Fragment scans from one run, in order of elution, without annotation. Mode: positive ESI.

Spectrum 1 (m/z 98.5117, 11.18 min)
>33% | 96.0103 87.0035
8-33% | 90.9476 97.0083 77.9987 95.0113
<8% | 89.0003 88.0043 95.9831 78.9997 88.9552 88.0221 82.9929

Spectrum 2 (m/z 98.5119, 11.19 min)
>33% | 87.0037 96.0081
8-33% | 97.0087
<8% | 88.0062 78.9995 87.0834 74.9583 84.9481 95.0146 90.9412

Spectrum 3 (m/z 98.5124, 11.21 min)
>33% | 87.0036 96.0099
8-33% | 97.0094 90.9466 77.9999
<8% | 88.0002 86.9814 89.0023 95.0112

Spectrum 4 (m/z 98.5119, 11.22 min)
>33% | 96.0098 87.0037
8-33% | 77.9989 88.0054 97.0077 90.9449
<8% | 80.9680 95.0097 87.1140 85.0069 84.9461

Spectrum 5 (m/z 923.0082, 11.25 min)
>33% | 923.0126 789.9921 677.9760
8-33% | 565.9556 247.9318 321.9292 678.9780 433.9412 319.9332 453.9588 245.9365 250.9126 229.9167 657.9778 431.9500 545.9601 655.9730
<8% | 791.0004

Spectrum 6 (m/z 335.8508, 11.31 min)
>33% | 330.8453
8-33% | 312.8322 250.8802 288.8860 268.8895 314.8771 322.8303 294.8230 332.8517 311.8133 305.0177 335.8551 332.8993 232.8684 242.8751
<8% | 329.8442 312.8852 287.8764

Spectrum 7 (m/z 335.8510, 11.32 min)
>33% | 330.8456 312.8418 268.8935
8-33% | 248.9006 250.8766 98.9821 232.8863 269.8863 232.8606 329.8801 332.8536 252.9139 236.8767 251.9169 313.8310 329.8409 97.1021 298.8487

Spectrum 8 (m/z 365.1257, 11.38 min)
>33% | 105.0349 243.0993 233.8860 333.2072
8-33% | 310.3575 328.2057 361.3660 306.8755 333.9656 300.8549 279.9069 285.8888 313.8822 339.3846 351.3611 206.9789 321.0581 250.8822

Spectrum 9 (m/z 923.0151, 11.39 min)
>33% | 923.0130 789.9889 677.9714
8-33% | 565.9606 321.9293 247.9287 453.9515 433.9458 790.9971 319.9371 229.9189
<8% | 250.9077 431.9449 678.9898 339.9362 675.9760 807.9936 657.9673

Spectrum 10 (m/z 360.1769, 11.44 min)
>33% | 163.0750
8-33% | 105.0323 314.8710 234.9070 318.8515 267.8882 296.8677 337.8881
<8% | 316.8639 336.0572 164.0669 124.0779 278.8521 318.3715 355.9070 354.8574 311.8675 318.9510

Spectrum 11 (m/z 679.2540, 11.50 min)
>33% | 365.1362
8-33% | 337.1054 366.1345 338.1140 611.4402 593.0337
<8% | 532.2268 578.6943 337.9288 535.6622 192.0612 591.3328 609.1896 367.1478 467.9936 637.7294 451.0142 582.1877

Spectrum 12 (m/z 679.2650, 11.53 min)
>33% | 365.1341 337.1054 366.1390
8-33% | 338.1257 163.0804 647.3057 670.9810 115.0355 367.1331 565.8582 603.6942 388.8882 578.6559
<8% | 344.9247 336.8763 607.1802 612.9341 656.2025

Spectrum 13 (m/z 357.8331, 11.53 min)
>33% | 163.0742
8-33% | 105.0322 303.0244 356.3069 284.2939 345.8520 299.7931
<8% | 169.0248 213.8539 283.3188 296.8653 324.3431 318.3365 262.8836 318.8973 252.8449 285.9069 251.8489

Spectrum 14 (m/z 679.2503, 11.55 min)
>33% | 365.1318 337.1077
8-33% | 366.1357 338.1031 339.1075 488.6933 541.8267 595.9709
<8% | 615.4353 337.0399 609.3248 358.8434 515.1994 329.8171 661.0492 581.9775 618.6793 370.7901

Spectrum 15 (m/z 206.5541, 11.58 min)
>33% | 105.0317
8-33% | 195.0515 194.1459 176.9946 106.0349 143.9924 194.0834 154.9769
<8% | 204.9614 150.9818 165.1185 190.9642 202.9289 77.0364 195.0101 105.0079 165.1006 172.1196

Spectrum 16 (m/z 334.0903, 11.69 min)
>33% | 149.0585
8-33% | 150.0638 105.0332
<8% | 330.8450 268.8883 148.9978 315.1336 303.0121

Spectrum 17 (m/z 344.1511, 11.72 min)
>33% | 163.0751
8-33% | 164.0770 105.0317
<8% | 301.1349 170.8184 245.8698 106.0379 149.0627

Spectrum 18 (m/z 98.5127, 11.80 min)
>33% | 87.0038 96.0103 80.9727 77.9995 86.0062
8-33% | 90.9438

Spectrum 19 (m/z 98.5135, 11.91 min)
>33% | 87.0053
8-33% | 90.9483 80.9733 96.0092

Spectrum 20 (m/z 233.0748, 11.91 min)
>33% | 233.0786
8-33% | 105.0318 215.0217
<8% | 188.9311 190.9718 210.9355 220.2483 209.0643 197.0018 121.9977 170.9125 95.0488 131.9704 148.9887 186.9078 173.0852 160.9875 205.9313

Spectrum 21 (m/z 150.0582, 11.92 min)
>33% | 105.0358 106.0378 132.0029
8-33% | 119.9945 128.0231 133.9035 108.9121 77.0431

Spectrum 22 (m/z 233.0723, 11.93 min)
>33% | 105.0329 209.0606 215.0209 211.9398 197.9410 209.9383 160.9883 218.0714
8-33% | 196.9366 79.0536 150.8804 170.9130 120.0404 159.9970 193.9341 162.8986 179.0056

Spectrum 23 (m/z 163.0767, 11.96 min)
>33% | 105.0320 163.0742
8-33% | 116.9716 104.8540
<8% | 117.0529 160.9889 106.9082

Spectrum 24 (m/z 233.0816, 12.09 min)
>33% | 233.0782
8-33% | 209.0621 211.9407
<8% | 197.0137 215.0227 105.0339 188.9231 155.9808 160.9872 200.9983 207.9725 216.9430 203.1096 209.9774 209.0921 210.9451 215.0980 209.9459

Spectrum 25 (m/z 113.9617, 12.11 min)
>33% | 90.9466 113.9625
8-33% | 100.9419 108.9572
<8% | 91.0298 95.0836 85.0635

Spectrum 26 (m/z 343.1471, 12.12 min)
>33% | 163.0745
8-33% | 105.0332 164.0765
<8% | 316.8759 149.0622 322.3104 106.0333 219.0811 247.0261 300.8841 132.9713 254.8566 313.0014 272.8527 284.8704 310.8687

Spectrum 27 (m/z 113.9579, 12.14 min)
>33% | 90.9480
8-33% | 108.9636 100.9433
<8% | 99.0046

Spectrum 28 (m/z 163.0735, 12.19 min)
>33% | 163.0754 105.0350
8-33% | 116.9691 139.9775
<8% | 127.9744 113.9606 151.9833

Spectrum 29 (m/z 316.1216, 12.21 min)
>33% | 149.0593
8-33% | 150.0613 105.0329

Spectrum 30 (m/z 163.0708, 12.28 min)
>33% | 105.0339
8-33% | 117.9821 91.0550 131.0439

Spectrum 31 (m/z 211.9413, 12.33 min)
>33% | 149.0598 105.0333
8-33% | 150.0660
<8% | 211.9395 151.0406 125.9898 181.0033 99.0447 123.0419 210.0144 84.9613 170.9122 118.9214 188.9700 89.0609 206.9327

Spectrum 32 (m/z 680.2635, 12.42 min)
>33% | 365.1342 337.1035
8-33% | 366.1400 338.1104
<8% | 531.3869 339.1092 348.1035 365.0522 368.1508 595.6487 529.8445 374.8319 322.7815 339.0801 364.0065 527.0068 530.7234 444.9062

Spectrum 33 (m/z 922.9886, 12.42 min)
>33% | 789.9879 677.9756 565.9618
8-33% | 247.9313 321.9279 678.9727 341.9313 545.9485 675.9786 249.9297 790.9854 250.9116 807.9982 453.9431 319.9328 229.9227 431.9488 248.9164

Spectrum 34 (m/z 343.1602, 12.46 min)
>33% | 163.0748 105.0329
8-33% | 164.0794
<8% | 106.0374 149.0574 253.8735 283.8893 200.9286 305.9185 162.9349 242.1530 150.9812 276.8560 283.0250 314.0640 122.8934 244.9511 299.8647

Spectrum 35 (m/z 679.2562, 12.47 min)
>33% | 365.1340 337.1044
8-33% | 366.1370 338.1078
<8% | 367.1466 105.0333 610.7249 338.1346 223.0298 344.1520 497.3505 624.7547 529.3114 353.0767 476.7213 638.3508 149.0552 609.0333

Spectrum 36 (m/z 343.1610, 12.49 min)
>33% | 163.0747 105.0337
8-33% | 164.0769
<8% | 248.9081 149.0559 300.8974 282.9924 341.1709 216.9026 317.7397 260.9931 150.9863 163.0312 341.2701 212.9911 317.1970

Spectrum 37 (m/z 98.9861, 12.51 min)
>33% | 98.9835 96.0072
8-33% | 87.0055
<8% | 97.0088 90.9452

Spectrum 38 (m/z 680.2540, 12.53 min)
>33% | 365.1341
8-33% | 366.1409 337.1065
<8% | 338.1125 583.3636 423.8636 359.9532 569.1406 367.1375 444.0735 514.7220 604.6846 164.9871 340.1747 418.0237 539.2026 600.7279 636.7886

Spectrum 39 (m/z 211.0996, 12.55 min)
>33% | 149.0587 105.0332
8-33% | 106.0380 150.0697 188.9214
<8% | 164.1033 89.0565 151.0950 102.9654 113.0604 186.9514 199.0423 170.9088 204.9799 131.0689 179.0011 206.8137 205.9816

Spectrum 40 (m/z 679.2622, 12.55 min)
>33% | 365.1353 337.1047
8-33% | 338.1087 366.1131
<8% | 366.1365 367.1466 481.0676 334.7839 550.7632 444.0144 365.2040 541.1302 420.8192 283.0310 348.1037 441.9879 545.2169 365.9037

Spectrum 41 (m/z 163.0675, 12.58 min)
>33% | 105.0335
8-33% | 105.0730 131.0550 128.0442 139.9793 118.9989 136.9510

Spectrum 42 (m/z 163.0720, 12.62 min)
>33% | 163.0753 105.0336
8-33% | 141.0505 152.0715 102.0499
<8% | 95.0491 116.9712 117.0519 91.0547 117.9797 143.9571

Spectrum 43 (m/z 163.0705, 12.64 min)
>33% | 105.0333
8-33% | 107.0435 123.0425 116.9612 77.0380

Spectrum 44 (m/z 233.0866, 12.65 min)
>33% | 105.0307 215.0229
8-33% | 197.0108 112.0312 204.0555 210.0687 83.0851 201.9234 160.9761 163.0726 161.9915 168.9887 102.0280 168.9496 193.9265

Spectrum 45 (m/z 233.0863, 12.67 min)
>33% | 105.0333 209.0637 218.0657 95.0530 211.9620 214.9924 187.9927 209.9418
8-33% | 155.9750 181.0111 116.9745 158.9377 188.9246 211.9260 215.0265 208.0480 209.9631 148.9698

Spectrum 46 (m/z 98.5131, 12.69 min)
>33% | 96.0082 87.0034
8-33% | 97.0091 88.0049 86.0058 81.0329
<8% | 74.9516 90.9477

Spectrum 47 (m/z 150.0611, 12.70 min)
>33% | 105.0339 150.0634
8-33% | 137.9649 94.0620 111.0109 140.9489 140.0328 106.0355
<8% | 95.0507 89.0612 107.0396

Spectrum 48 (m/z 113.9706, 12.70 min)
>33% | 90.9470 108.9571
8-33% | 100.9432
<8% | 108.9318

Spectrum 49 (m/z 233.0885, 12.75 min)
>33% | 105.0339 215.0269 209.9366
8-33% | 160.9929 191.9238 148.9902 189.9224 197.9351 192.9757 208.0020 230.9141 106.0378 180.9068 107.9358 212.9685

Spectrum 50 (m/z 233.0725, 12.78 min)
>33% | 105.0325 209.0644 179.0022 154.9428 143.1791
8-33% | 178.0188 209.0401 218.0717 188.9035 201.9725 111.0820 181.0069 197.0107 175.1143 113.9398 199.0979 210.0582 175.9213

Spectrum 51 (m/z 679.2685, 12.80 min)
>33% | 365.1347 337.1023
8-33% | 338.1035 366.1374
<8% | 366.0967 612.0370 307.2144 623.8560 281.0408 544.7375 589.9360 99.0436 661.0463 339.1077 337.2105 556.0231 366.0572 531.9089

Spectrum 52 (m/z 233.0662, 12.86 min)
>33% | 105.0337 179.0008 215.0220 197.0126 209.0647 218.0748 169.9245 178.9660 219.0219 219.0671 213.9288
8-33% | 133.0529 204.9319 158.0911 85.0425 193.9308 217.9106 192.0825

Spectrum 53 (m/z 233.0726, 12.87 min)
>33% | 233.0737
8-33% | 215.0222 218.0717 210.9386
<8% | 105.0305 209.0614 179.0037 180.0004 164.9812 227.9355 163.0753 188.9134 210.9948 211.9392 216.0205 104.8690 154.9794

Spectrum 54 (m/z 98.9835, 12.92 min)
>33% | 98.9841
8-33% | 96.0093 87.0020
<8% | 97.0295 90.9443

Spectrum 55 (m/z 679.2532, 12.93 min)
>33% | 365.1341
8-33% | 337.1026 366.1382 338.1089
<8% | 337.0695 367.1420 487.3391 368.7519 674.6447 459.9563 339.1111 361.9972 365.0514 391.0956 469.0251 499.7532 648.9286 142.0519

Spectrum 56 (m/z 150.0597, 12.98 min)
>33% | 105.0330 150.0625
8-33% | 127.9908 106.0366
<8% | 108.1152 104.0114 122.9584 82.0748 77.0385

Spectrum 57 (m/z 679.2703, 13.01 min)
>33% | 365.1382 337.1046
8-33% | 366.1348 338.1048
<8% | 289.8275 340.2374 93.0589 580.9333 621.8192 603.1528 367.1406 164.0775 339.0876 529.0110 112.0444 579.4347 521.9260 540.9321

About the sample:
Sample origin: Homo sapiens
Acquired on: maXis
Run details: material: feces
Data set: Danone fermentation study
Tags: fecal, fermentation, fermented foods
MassIVE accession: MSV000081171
